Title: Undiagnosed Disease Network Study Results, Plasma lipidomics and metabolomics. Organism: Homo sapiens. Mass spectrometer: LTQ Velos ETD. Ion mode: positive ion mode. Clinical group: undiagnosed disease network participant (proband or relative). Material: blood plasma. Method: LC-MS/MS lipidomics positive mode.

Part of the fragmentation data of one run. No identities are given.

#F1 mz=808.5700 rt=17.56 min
m/z: 184.014 185.015 624.533 747.565 748.526 749.526
relative abundance: 100 16 5 8 42 9

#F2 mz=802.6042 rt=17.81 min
m/z: 503.302 682.395 742.428 743.524 744.525
relative abundance: 3 3 8 27 100

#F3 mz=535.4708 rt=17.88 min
m/z: 121.108 123.049 125.168 135.058 137.093 149.147 151.073 153.150 179.193 191.165 209.142 235.205 253.164 265.172 309.224 461.496 479.391 535.463
relative abundance: 9 7 2 12 4 4 2 2 1 12 46 7 33 7 2 7 1 100

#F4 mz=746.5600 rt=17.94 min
m/z: 184.044 185.025 186.038 362.232 385.277 622.513 728.584
relative abundance: 100 25 8 10 4 12 3

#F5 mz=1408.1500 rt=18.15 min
m/z: 686.591 703.656 704.567 705.532 717.580 718.624 886.707 887.662 888.615
relative abundance: 3 84 100 21 4 4 53 74 19

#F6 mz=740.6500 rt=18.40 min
m/z: 184.038 185.008 186.011 599.510 710.761 721.656 722.626
relative abundance: 100 23 7 4 10 5 12

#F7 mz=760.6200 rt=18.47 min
m/z: 146.982 184.073 185.077 186.078 577.562 701.556
relative abundance: 9 100 22 8 81 33

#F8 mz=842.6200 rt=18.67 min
m/z: 127.861 146.982 146.997 148.008 163.123 164.179 168.798 184.073 252.870 277.207 314.324 329.218 480.874 621.484 637.521 656.696 659.500 704.888 783.489 820.517
relative abundance: 5 41 5 5 4 5 5 100 6 5 5 6 5 21 12 8 80 6 11 6

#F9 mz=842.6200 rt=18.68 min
m/z: 659.608 782.889 783.553 784.617 804.659 805.723
relative abundance: 10 5 100 55 20 5

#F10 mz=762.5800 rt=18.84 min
m/z: 125.000 184.073 185.077 186.077 187.081
relative abundance: 3 100 44 46 10

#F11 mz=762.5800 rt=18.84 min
m/z: 184.036 185.050 186.033 187.034
relative abundance: 100 48 49 9

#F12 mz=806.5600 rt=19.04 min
m/z: 146.982 184.073 465.237 601.519 623.501 747.493 806.566
relative abundance: 58 7 4 30 100 46 25

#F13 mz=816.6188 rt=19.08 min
m/z: 184.076 502.409 503.604 504.463 505.480 550.283 631.706 673.721 675.434 676.444 757.644 758.652 799.623
relative abundance: 100 10 5 9 5 11 3 4 53 3 6 27 12

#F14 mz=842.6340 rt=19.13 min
m/z: 91.901 97.915 142.996 146.982 184.073 411.405 433.268 505.315 637.524 649.654 656.655 659.500 674.372 783.495
relative abundance: 5 4 4 39 65 4 5 4 15 5 6 100 5 16

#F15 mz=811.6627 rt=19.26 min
m/z: 184.036 185.059 186.050 753.677
relative abundance: 100 19 8 61

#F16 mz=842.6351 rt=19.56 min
m/z: 184.084 550.399 657.677 782.620 783.577 784.643
relative abundance: 11 3 6 6 37 100

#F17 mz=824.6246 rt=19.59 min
m/z: 184.073 185.077 186.077 198.089
relative abundance: 100 13 3 18

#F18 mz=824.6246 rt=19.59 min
m/z: 184.119 198.120 492.400 551.623 640.964 641.673 683.296 764.651 765.571 766.630 806.923
relative abundance: 25 4 4 4 6 4 3 9 100 77 3

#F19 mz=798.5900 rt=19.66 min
m/z: 184.044 185.030 186.044 656.507 754.466 755.480
relative abundance: 100 17 4 3 12 5

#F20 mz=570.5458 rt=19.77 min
m/z: 123.100 135.121 149.130 151.197 158.198 225.220 254.281 271.324 272.291 328.389 371.227 496.459 553.421
relative abundance: 5 9 5 3 3 49 17 7 100 13 9 13 16

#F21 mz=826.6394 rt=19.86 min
m/z: 184.047 185.146 227.273 307.223 308.350 309.245 462.445 464.376 538.302 560.632 589.581 613.705 621.399 627.540 643.606 690.941 702.646 720.871 739.777 762.718 764.727 765.713 766.786 767.651 768.681 781.644 782.702 790.658 794.829 796.611 797.578 808.806
relative abundance: 19 6 4 10 9 4 8 10 5 6 4 4 5 4 19 12 5 3 5 3 15 6 18 100 90 7 5 12 17 10 4 13

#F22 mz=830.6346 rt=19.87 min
m/z: 184.064 504.403 526.374 647.381 689.190 707.489 770.681 771.546 772.568 790.595 794.713
relative abundance: 7 8 4 15 3 6 5 100 96 6 8

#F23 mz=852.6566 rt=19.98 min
m/z: 184.136 478.365 490.521 570.718 611.534 661.459 668.721 669.645 711.882 737.516 764.517 768.354 772.641 792.717 793.540 794.619 816.557 817.532 822.889 830.296 834.488 835.384 843.107 844.672
relative abundance: 5 6 5 4 3 4 3 16 4 3 6 5 4 4 29 100 7 6 4 4 5 6 6 6

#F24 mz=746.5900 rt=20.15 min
m/z: 184.076 185.065 186.062 605.576 703.623
relative abundance: 100 25 7 4 30

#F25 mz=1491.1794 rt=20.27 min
m/z: 731.649 745.741 760.647 774.648 943.690
relative abundance: 55 3 82 9 100

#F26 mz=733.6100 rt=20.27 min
m/z: 184.073 185.077 186.077
relative abundance: 100 26 10

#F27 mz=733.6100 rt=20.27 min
m/z: 184.059 185.066 186.076 715.637
relative abundance: 100 29 9 20

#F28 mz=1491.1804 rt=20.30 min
m/z: 731.566 732.590 733.583 746.657 760.606 761.601 762.604 774.550 775.589 776.574 943.678 944.675 945.636
relative abundance: 30 59 24 4 44 81 45 5 8 6 45 100 67

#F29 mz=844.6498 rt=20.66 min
m/z: 184.034 283.322 506.405 701.920 702.868 784.818 785.627 786.691
relative abundance: 12 4 5 21 4 5 31 100

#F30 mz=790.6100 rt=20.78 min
m/z: 184.073 185.077 186.077 187.081
relative abundance: 100 44 42 10

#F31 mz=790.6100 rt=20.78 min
m/z: 184.079 185.112 186.056 187.051
relative abundance: 100 42 35 7

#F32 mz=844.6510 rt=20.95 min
m/z: 184.127 785.742 786.629
relative abundance: 11 10 100

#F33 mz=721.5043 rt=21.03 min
m/z: 184.073 185.077 186.077 280.299
relative abundance: 100 23 13 5

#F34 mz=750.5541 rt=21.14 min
m/z: 184.009 185.010 361.188 364.266 390.236 392.216 603.583 609.473 625.513 626.481 706.552 707.486 732.425
relative abundance: 57 13 7 4 100 13 8 6 36 30 3 11 13

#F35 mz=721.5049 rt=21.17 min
m/z: 184.073 185.077 186.077
relative abundance: 100 25 15

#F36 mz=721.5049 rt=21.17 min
m/z: 184.031 185.083 186.129 479.244 480.256 481.379
relative abundance: 100 30 16 5 3 3

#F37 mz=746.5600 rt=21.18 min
m/z: 184.056 185.053 603.580 604.585 605.560 727.679 728.692
relative abundance: 100 13 4 11 52 4 9

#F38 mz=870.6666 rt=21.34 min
m/z: 91.963 162.101 168.006 184.073 242.177 307.264 309.279 321.177 470.089 478.050 496.665 622.098 651.724 711.413 742.661 789.992 824.973
relative abundance: 6 5 5 100 6 19 32 5 6 5 6 7 5 5 5 7 5

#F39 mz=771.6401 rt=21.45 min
m/z: 184.087 711.571 712.570 753.638
relative abundance: 100 15 4 12

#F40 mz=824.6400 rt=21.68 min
m/z: 184.049 185.039 186.050 640.689 641.580 644.770 681.827 764.661 765.608 781.688
relative abundance: 100 25 7 3 7 4 3 23 42 5
